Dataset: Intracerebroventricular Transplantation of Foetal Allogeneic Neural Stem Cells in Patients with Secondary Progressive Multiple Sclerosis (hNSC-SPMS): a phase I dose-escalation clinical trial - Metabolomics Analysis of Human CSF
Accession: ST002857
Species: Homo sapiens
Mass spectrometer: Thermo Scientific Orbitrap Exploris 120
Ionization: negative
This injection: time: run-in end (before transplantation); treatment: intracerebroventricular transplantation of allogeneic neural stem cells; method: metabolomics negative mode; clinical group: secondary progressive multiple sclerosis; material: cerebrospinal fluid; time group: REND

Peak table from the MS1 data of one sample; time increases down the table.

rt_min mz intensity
0.70 245.0779 7.5e5
0.70 83.0139 5.4e5
0.70 157.0870 5.0e5
0.70 73.0295 4.7e5
0.70 245.0641 4.7e5
0.70 353.0724 4.6e5
0.70 171.1026 1.9e5
0.70 183.0274 1.8e5
0.70 654.9619 1.6e5
0.70 642.9810 7.8e5
0.70 130.9442 2.2e5
0.70 672.9914 2.0e5
0.70 710.9688 1.6e5
0.71 385.0081 1.4e6
0.71 164.0717 1.2e6
0.71 467.0112 5.6e5
0.71 246.0748 5.1e5
0.71 316.9842 4.9e5
0.71 682.9740 4.8e5
0.71 550.9459 4.7e5
0.71 398.9874 3.9e5
0.71 567.0272 3.7e5
0.71 288.9895 3.5e5
0.71 221.0019 3.1e5
0.71 74.0248 3.1e5
0.71 649.0302 3.1e5
0.71 553.0116 3.0e5
0.71 397.9751 2.4e5
0.71 729.9751 2.4e5
0.71 740.9791 2.2e5
0.71 542.9285 2.1e5
0.71 480.9907 2.1e5
0.71 549.0142 2.0e5
0.71 346.9738 2.0e5
0.71 673.0278 1.9e5
0.71 452.9956 1.9e5
0.71 794.9657 1.7e5
0.71 299.0987 1.5e5
0.71 495.0061 1.1e6
0.71 314.9687 9.5e5
0.71 518.9674 9.5e5
0.71 600.9708 7.6e5
0.71 721.9590 6.8e5
0.71 668.9772 6.3e5
0.71 558.9612 6.2e5
0.71 778.9921 6.2e5
0.71 553.9882 4.8e5
0.71 497.9634 3.6e5
0.71 764.9770 3.3e5
0.71 386.9429 3.3e5
0.71 860.9952 2.6e5
0.71 525.0167 2.6e5
0.71 443.0135 2.5e5
0.71 567.9860 2.3e5
0.71 408.9694 2.3e5
0.71 658.9760 2.3e5
0.71 625.9406 2.3e5
0.71 590.9888 2.1e5
0.71 796.9555 1.4e5
0.72 478.9749 1.3e6
0.72 591.0249 1.1e6
0.72 844.9640 8.7e5
0.72 264.0158 7.0e5
0.72 666.9424 6.3e5
0.72 584.9392 5.7e5
0.72 354.9611 5.7e5
0.72 673.9501 5.7e5
0.72 611.9431 5.0e5
0.72 370.9924 3.9e5
0.72 577.0097 3.5e5
0.72 830.9483 3.5e5
0.72 326.9663 2.6e5
0.72 679.9486 2.4e5
0.72 590.9407 1.9e5
0.72 630.9804 1.5e5
0.72 534.9409 1.4e5
0.72 595.4914 1.4e5
0.72 75.0088 1.0e6
0.72 504.9711 6.7e5
0.72 892.8864 5.4e5
0.72 483.9658 3.7e5
0.72 624.9318 3.4e5
0.72 635.9911 3.1e5
0.72 661.9695 3.0e5
0.72 347.0198 2.9e5
0.72 854.9089 2.6e5
0.72 546.9626 2.5e5
0.72 633.9555 2.0e5
0.72 494.9951 1.7e5
0.72 599.9340 1.7e5
0.72 576.9971 1.6e5
0.73 232.9655 1.2e6
0.73 436.9642 6.6e5
0.73 628.4774 3.4e5
0.73 758.9087 3.1e5
0.73 690.9036 2.6e5
0.73 429.0232 2.4e5
0.73 705.4208 2.2e5
0.73 529.9401 2.2e5
0.73 712.9841 1.9e5
0.73 580.4682 1.6e5
0.73 741.9558 4.3e5
0.73 124.0016 3.9e5
0.73 585.9364 3.4e5
0.73 517.9576 3.2e5
0.73 626.9668 3.2e5
0.73 612.4447 2.1e5
0.73 648.9496 2.0e5
0.73 464.9592 2.0e5
0.73 669.4788 1.8e5
0.73 674.4514 1.6e5
0.74 638.9472 1.3e6
0.74 720.9503 1.1e6
0.74 594.9897 4.3e5
0.74 644.9290 3.9e5
0.74 548.9288 3.2e5
0.74 966.9594 2.9e5
0.74 544.9634 2.7e5
0.74 414.0064 2.5e5
0.74 382.9560 2.4e5
0.74 811.8891 2.2e5
0.74 487.9308 1.9e5
0.74 830.8808 1.6e5
0.74 586.9742 1.1e6
0.74 557.9534 1.0e6
0.74 692.9383 8.8e5
0.74 647.9717 8.4e5
0.74 630.9319 7.6e5
0.74 590.9676 7.4e5
0.74 548.9569 6.7e5
0.74 164.9781 4.7e5
0.74 524.9957 4.3e5
0.74 466.9538 4.1e5
0.74 570.9418 4.0e5
0.74 278.9865 3.9e5
0.74 490.9725 3.2e5
0.74 806.9181 3.2e5
0.74 578.4513 3.2e5
0.74 652.4388 3.1e5
0.74 734.9471 2.8e5
0.74 818.8991 2.8e5
0.74 818.9268 2.7e5
0.74 475.9501 2.5e5
0.74 428.9771 2.3e5
0.74 746.4223 2.3e5
0.74 794.9098 2.3e5
0.74 880.9056 2.2e5
0.74 606.9987 2.2e5
0.74 812.8984 2.1e5
0.74 600.4642 1.8e5
0.74 709.8926 1.7e5
0.74 686.4320 1.6e5
0.74 619.9556 1.4e5
0.74 556.9443 1.1e6
0.74 802.9533 1.0e6
0.74 651.9371 9.3e5
0.74 508.9645 9.1e5
0.74 868.9250 9.1e5
0.74 524.9675 8.3e5
0.74 360.9895 8.3e5
0.74 442.9927 8.0e5
0.74 884.9566 6.6e5
0.74 579.9665 6.2e5
0.74 662.9086 6.1e5
0.74 745.9204 5.5e5
0.74 688.9730 5.2e5
0.74 705.9254 4.8e5
0.74 827.9228 4.2e5
0.74 659.9247 4.0e5
0.74 655.9587 4.0e5
0.74 815.9430 3.9e5
0.74 546.4743 3.7e5
0.74 451.9834 3.6e5
0.74 851.8834 3.4e5
0.74 884.8989 3.2e5
0.74 614.9582 3.2e5
0.74 749.9448 3.0e5
0.74 553.9596 2.7e5
0.74 641.4650 2.6e5
0.74 870.9403 2.5e5
0.74 572.9756 2.4e5
0.74 524.9386 2.3e5
0.74 720.8931 2.3e5
0.74 736.9241 2.3e5
0.74 145.0983 2.3e5
0.74 860.9375 2.0e5
0.74 521.9247 2.0e5
0.74 900.8743 1.9e5
0.74 631.4335 1.8e5
0.74 760.8857 1.8e5
0.74 560.9093 1.8e5
0.74 888.9214 1.7e5
0.74 691.9013 1.6e5
0.75 565.9689 1.3e6
0.75 606.9706 1.1e6
0.75 91.0221 1.0e6
0.75 738.9998 9.6e5
0.75 627.9758 9.5e5
0.75 182.9887 8.9e5
0.75 632.9486 5.7e5
